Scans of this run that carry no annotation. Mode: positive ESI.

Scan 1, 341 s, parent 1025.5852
633.296 : 100
631.276 : 74
635.306 : 48
634.294 : 47
617.324 : 31
632.284 : 20
536.227 : 18
615.309 : 18
636.310 : 14
303.168 : 12
637.288 : 10
520.282 : 8
304.169 : 8
538.244 : 7
415.285 : 7
616.311 : 7
468.244 : 7
510.224 : 7
512.283 : 7
305.181 : 7
180.102 : 7
293.206 : 6
542.253 : 6
462.255 : 6
292.141 : 6
537.231 : 5
511.211 : 5
618.336 : 5

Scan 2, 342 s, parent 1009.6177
617.331 : 100
618.335 : 42
619.346 : 38
615.314 : 33
520.267 : 20
616.315 : 14
620.317 : 13
325.153 : 8
313.149 : 8
621.335 : 7
538.281 : 6
303.174 : 6
305.197 : 6
619.250 : 5

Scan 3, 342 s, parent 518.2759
449.259 : 100
431.243 : 99
467.269 : 78
180.103 : 47
413.234 : 47
465.253 : 41
450.261 : 30
432.240 : 22
468.262 : 22
414.240 : 21
392.117 : 19
466.247 : 18
395.225 : 15
516.331 : 14
347.133 : 12
447.249 : 11
429.242 : 10
213.169 : 9
293.202 : 9
116.075 : 8
303.172 : 8
369.197 : 8
357.282 : 7
228.057 : 7
365.131 : 7
148.004 : 7
453.250 : 7
277.141 : 7

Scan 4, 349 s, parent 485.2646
162.114 : 100
483.298 : 30
437.256 : 15
144.086 : 9
121.108 : 9
413.245 : 8
123.123 : 8
261.100 : 7
147.120 : 7
342.172 : 7
426.190 : 7
189.130 : 7
237.163 : 7
324.162 : 6
163.100 : 6
103.040 : 6
183.122 : 6
147.082 : 6
238.075 : 5
169.042 : 5
335.187 : 5
158.093 : 5
180.064 : 5
117.076 : 5
157.106 : 5
151.078 : 5
201.169 : 5
401.155 : 5

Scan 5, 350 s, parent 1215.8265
823.537 : 100
824.538 : 60
821.532 : 17
825.552 : 15
1215.835 : 7
826.541 : 6
822.553 : 6
431.268 : 5
415.282 : 5
822.509 : 5

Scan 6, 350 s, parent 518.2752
431.244 : 100
449.259 : 83
467.270 : 44
413.232 : 42
432.252 : 18
450.260 : 16
468.270 : 14
395.227 : 13
414.237 : 11
228.048 : 8
495.262 : 8
515.332 : 7
161.132 : 6
125.064 : 5
109.102 : 5
415.230 : 5
516.364 : 5
429.229 : 4
415.292 : 4
447.244 : 4

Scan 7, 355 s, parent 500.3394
500.343 : 100
497.330 : 19
126.027 : 12
349.232 : 12
335.256 : 12
142.942 : 11
147.116 : 10
349.130 : 10
213.165 : 9
335.190 : 9
209.139 : 8
209.117 : 8
175.152 : 8
291.120 : 8
197.104 : 8
351.174 : 8
426.190 : 8
149.098 : 7
165.124 : 7
150.132 : 7
191.170 : 7
253.103 : 7
81.079 : 7
451.172 : 7
201.168 : 6
287.135 : 6
189.127 : 6
194.160 : 6

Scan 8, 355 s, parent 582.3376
146.063 : 100
192.066 : 55
174.057 : 46
147.065 : 11
175.059 : 7
193.068 : 5

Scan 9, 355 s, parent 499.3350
499.338 : 100
497.319 : 11
462.262 : 10
173.133 : 9
337.249 : 8
126.025 : 8
199.147 : 8
189.137 : 8
110.076 : 8
159.117 : 8
227.141 : 8
336.185 : 7
257.120 : 7
149.101 : 7
261.101 : 7
371.219 : 7
425.220 : 7
337.209 : 6
240.927 : 6
151.112 : 6
219.220 : 6
278.169 : 6
188.145 : 6
328.847 : 6
341.203 : 6
93.066 : 5
251.185 : 5
295.240 : 5

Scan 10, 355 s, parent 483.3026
483.305 : 100
228.047 : 70
256.040 : 21
95.089 : 20
229.054 : 16
353.198 : 16
119.088 : 15
333.239 : 14
341.135 : 13
149.102 : 13
274.056 : 12
209.119 : 12
315.217 : 11
137.065 : 9
335.195 : 9
465.316 : 9
342.139 : 9
324.285 : 9
203.056 : 8
435.256 : 8
276.056 : 7
131.089 : 7
262.123 : 7
101.065 : 7
316.129 : 6
116.078 : 6
161.138 : 6
123.124 : 6

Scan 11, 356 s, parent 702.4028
333.178 : 100
334.183 : 18
474.256 : 12
229.153 : 11
287.175 : 5
446.260 : 5

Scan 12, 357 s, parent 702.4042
333.181 : 100
334.187 : 18
193.093 : 15
229.154 : 12
474.259 : 12
386.224 : 8
699.417 : 8
86.101 : 8
124.081 : 7
528.702 : 7
592.350 : 7
333.103 : 7
587.336 : 7
170.113 : 6
335.189 : 6
116.077 : 6
587.693 : 6
99.087 : 6
153.098 : 6
700.487 : 6
201.124 : 6
385.111 : 6
116.130 : 6
526.478 : 6
625.213 : 6
676.744 : 6
700.426 : 6
219.135 : 6

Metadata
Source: Mus musculus
MS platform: maXis 4G
Sample: material: feces; time: time point 2; extract: methanol-water (7:3); treatment: phenylalanocholic, leucocholic and tyrosocholic acid gavage
Data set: Bile acids gavage experiment
Tags: bile acids, mice
